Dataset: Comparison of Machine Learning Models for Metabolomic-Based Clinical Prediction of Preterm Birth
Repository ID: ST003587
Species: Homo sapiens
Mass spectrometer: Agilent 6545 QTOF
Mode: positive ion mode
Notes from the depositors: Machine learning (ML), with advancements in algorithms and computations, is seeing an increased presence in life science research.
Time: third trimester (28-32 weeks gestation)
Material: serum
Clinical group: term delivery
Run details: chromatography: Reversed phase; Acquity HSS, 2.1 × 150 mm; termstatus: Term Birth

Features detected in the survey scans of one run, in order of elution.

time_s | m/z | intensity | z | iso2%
275 | 617.344 | 1.8e3 | 1 | -
275 | 313.664 | 1.4e3 | - | -
275 | 240.156 | 1.0e3 | - | -
275 | 224.127 | 9.0e2 | - | -
275 | 513.269 | 8.2e2 | - | -
276 | 239.124 | 5.4e3 | 1 | -
276 | 476.268 | 8.0e2 | - | -
276 | 273.130 | 2.6e3 | - | -
276 | 196.095 | 1.5e3 | - | -
276 | 520.330 | 1.0e3 | - | -
277 | 138.062 | 7.4e2 | - | -
277 | 605.341 | 7.1e2 | - | -
277 | 255.120 | 5.4e3 | 1 | -
277 | 402.234 | 3.8e3 | - | -
277 | 347.166 | 3.3e3 | 1 | -
277 | 227.089 | 1.1e3 | - | -
277 | 842.476 | 8.2e2 | - | -
277 | 123.080 | 7.2e2 | - | -
277 | 117.549 | 2.0e3 | - | -
277 | 239.070 | 1.5e3 | - | -
277 | 586.357 | 1.4e3 | - | -
277 | 104.043 | 1.1e3 | - | -
278 | 193.083 | 5.3e3 | 1 | -
278 | 209.078 | 5.2e3 | 1 | -
278 | 331.209 | 2.4e3 | 1 | -
278 | 128.107 | 2.0e3 | - | -
278 | 205.083 | 1.7e3 | - | -
278 | 58.065 | 1.2e3 | - | -
278 | 173.096 | 8.3e2 | - | -
278 | 777.447 | 8.2e2 | - | -
278 | 124.036 | 2.1e3 | - | -
278 | 622.355 | 1.1e3 | - | -
278 | 149.095 | 1.0e3 | - | -
278 | 98.975 | 8.8e2 | - | -
278 | 774.448 | 7.9e2 | - | -
278 | 144.549 | 3.3e3 | - | -
278 | 150.089 | 1.7e3 | - | -
278 | 673.380 | 1.2e3 | - | -
278 | 211.143 | 1.1e3 | - | -
278 | 265.104 | 9.3e2 | - | -
278 | 119.086 | 7.4e2 | - | -
279 | 311.079 | 1.8e3 | - | -
279 | 527.315 | 8.0e2 | - | -
279 | 221.078 | 4.6e3 | 1 | -
279 | 203.044 | 2.5e3 | - | -
279 | 719.408 | 2.0e3 | - | -
279 | 225.073 | 1.6e3 | - | -
279 | 475.324 | 1.0e3 | - | -
279 | 192.101 | 9.7e2 | - | -
279 | 145.100 | 9.6e2 | - | -
279 | 805.450 | 7.1e2 | - | -
279 | 469.277 | 1.9e3 | 1 | -
279 | 663.874 | 1.5e3 | 2 | -
280 | 641.891 | 1.0e3 | 2 | -
280 | 616.341 | 8.8e2 | - | -
280 | 174.104 | 7.4e2 | - | -
280 | 191.067 | 1.8e3 | - | -
280 | 672.878 | 1.4e3 | 1 | -
280 | 243.113 | 1.9e3 | 1 | -
280 | 531.801 | 7.6e2 | 2 | -
281 | 183.062 | 4.2e3 | - | -
281 | 400.219 | 1.1e3 | - | -
281 | 199.028 | 7.3e2 | - | -
281 | 205.044 | 1.5e3 | - | -
281 | 728.914 | 1.2e3 | - | -
281 | 372.257 | 1.1e3 | - | -
281 | 720.411 | 1.0e3 | - | -
281 | 275.125 | 8.5e2 | - | -
281 | 931.544 | 8.5e2 | 1 | -
281 | 724.426 | 8.1e2 | - | -
281 | 652.882 | 7.9e2 | - | -
281 | 623.354 | 7.2e2 | - | -
281 | 262.088 | 8.5e2 | - | -
281 | 375.197 | 8.2e2 | - | -
281 | 279.119 | 7.1e2 | - | -
282 | 207.098 | 4.9e3 | 1 | -
282 | 671.875 | 8.6e2 | 2 | -
282 | 233.114 | 7.6e2 | - | -
282 | 727.909 | 7.3e2 | - | -
282 | 699.440 | 2.0e3 | - | -
282 | 728.413 | 1.7e3 | - | -
282 | 261.156 | 1.5e3 | - | -
282 | 369.197 | 8.5e2 | 2 | -
282 | 472.238 | 8.1e2 | - | -
282 | 229.106 | 4.6e3 | 1 | -
282 | 257.135 | 3.0e3 | 1 | -
282 | 350.224 | 1.9e3 | - | -
282 | 719.909 | 1.3e3 | 1 | -
282 | 143.036 | 1.2e3 | - | -
282 | 679.886 | 7.2e2 | - | -
283 | 267.119 | 3.5e3 | 1 | -
283 | 163.549 | 2.5e3 | - | -
283 | 250.143 | 1.4e3 | - | -
283 | 189.051 | 1.1e3 | - | -
283 | 285.005 | 8.0e2 | - | -
283 | 697.926 | 7.2e2 | - | -
283 | 432.245 | 7.0e2 | - | -
283 | 211.057 | 1.9e3 | - | -
283 | 471.736 | 1.4e3 | - | -
283 | 784.448 | 1.4e3 | - | -
283 | 143.117 | 1.1e3 | - | -
283 | 364.221 | 9.3e2 | - | -
283 | 729.416 | 7.8e2 | - | -
283 | 120.080 | 4.5e3 | 1 | -
283 | 727.410 | 1.1e3 | - | -
283 | 726.414 | 8.0e2 | 2 | -
283 | 350.726 | 8.0e2 | - | -
284 | 268.151 | 1.7e3 | - | -
284 | 774.942 | 1.4e3 | 2 | -
284 | 335.135 | 1.2e3 | - | -
284 | 697.423 | 1.1e3 | - | -
284 | 806.461 | 8.5e2 | 2 | -
284 | 103.054 | 8.1e2 | - | -
284 | 839.982 | 1.3e3 | - | -
284 | 587.336 | 9.4e2 | 2 | -
284 | 219.098 | 5.1e3 | 1 | -
284 | 301.161 | 9.7e2 | - | -
284 | 160.075 | 7.4e2 | - | -
285 | 677.397 | 4.2e3 | 1 | -
285 | 279.096 | 7.2e2 | - | -
285 | 783.947 | 1.6e3 | 1 | -
285 | 597.766 | 1.4e3 | 2 | -
285 | 216.099 | 1.3e3 | - | -
285 | 608.756 | 1.1e3 | 2 | -
285 | 805.960 | 7.2e2 | - | -
285 | 238.143 | 1.8e3 | - | -
285 | 411.495 | 9.4e2 | 3 | -
285 | 253.140 | 9.1e2 | - | -
285 | 782.944 | 8.8e2 | 2 | -
286 | 343.135 | 9.5e2 | - | -
286 | 734.423 | 7.8e2 | - | -
286 | 790.952 | 7.7e2 | 1 | -
286 | 361.147 | 7.5e2 | - | -
286 | 638.382 | 7.2e2 | - | -
286 | 383.129 | 3.0e3 | 1 | -
286 | 592.345 | 1.8e3 | 1 | -
286 | 830.476 | 1.7e3 | 1 | -
286 | 525.739 | 1.2e3 | 2 | -
286 | 416.749 | 1.0e3 | 2 | -
286 | 733.423 | 8.9e2 | - | -
286 | 427.740 | 8.0e2 | - | -
286 | 414.234 | 1.6e3 | 1 | -
286 | 363.477 | 9.3e2 | - | -
287 | 126.091 | 1.6e3 | - | -
287 | 251.175 | 1.1e3 | - | -
287 | 642.869 | 8.9e2 | 2 | -
287 | 121.088 | 7.5e2 | - | -
287 | 495.276 | 3.9e3 | 1 | -
287 | 736.441 | 2.9e3 | - | -
287 | 839.481 | 1.8e3 | 1 | -
287 | 405.758 | 1.8e3 | 2 | -
287 | 830.978 | 1.2e3 | 2 | -
287 | 131.001 | 1.0e3 | - | -
287 | 554.249 | 9.4e2 | 2 | -
287 | 835.493 | 7.1e2 | - | -
287 | 263.135 | 1.7e3 | - | -
287 | 886.512 | 1.5e3 | - | -
287 | 261.065 | 8.7e2 | - | -
287 | 241.140 | 7.0e2 | - | -
288 | 255.120 | 4.1e3 | 1 | -
288 | 355.135 | 8.4e2 | - | -
288 | 666.269 | 1.8e3 | 2 | -
288 | 345.150 | 1.5e3 | - | -
288 | 273.159 | 1.1e3 | - | -
288 | 838.479 | 9.8e2 | 2 | -
288 | 268.190 | 8.4e2 | - | -
288 | 391.192 | 2.5e3 | 1 | -
288 | 655.278 | 1.5e3 | 2 | -
288 | 449.838 | 9.8e2 | 3 | -
288 | 791.456 | 7.8e2 | - | -
289 | 269.135 | 5.3e3 | 1 | -
289 | 886.010 | 1.0e3 | - | -
289 | 211.143 | 9.5e2 | - | -
289 | 161.057 | 8.3e2 | - | -
289 | 306.205 | 1.7e3 | - | -
289 | 941.544 | 1.3e3 | 2 | -
289 | 864.407 | 1.1e3 | 1 | -
289 | 565.224 | 8.5e2 | 2 | -
289 | 165.088 | 5.0e3 | - | -
289 | 251.124 | 4.3e3 | - | -
289 | 676.669 | 8.6e2 | 3 | -
290 | 318.163 | 2.2e3 | 2 | -
290 | 215.125 | 1.9e3 | - | -
290 | 950.548 | 1.4e3 | 2 | -
290 | 257.099 | 1.2e3 | - | -
290 | 698.406 | 9.9e2 | 2 | -
290 | 917.528 | 7.9e2 | 2 | -
290 | 887.013 | 7.9e2 | - | -
290 | 837.984 | 7.4e2 | - | -
290 | 475.324 | 3.7e3 | 1 | -
290 | 613.338 | 2.9e3 | 1 | -
290 | 271.114 | 2.8e3 | - | -
290 | 788.466 | 2.5e3 | 1 | -
290 | 580.345 | 1.8e3 | 1 | -
290 | 231.122 | 9.3e2 | - | -
290 | 894.013 | 8.6e2 | 2 | -
290 | 528.318 | 8.5e2 | - | -
290 | 543.313 | 7.6e2 | - | -
290 | 191.067 | 1.7e3 | - | -
290 | 195.118 | 1.4e3 | - | -
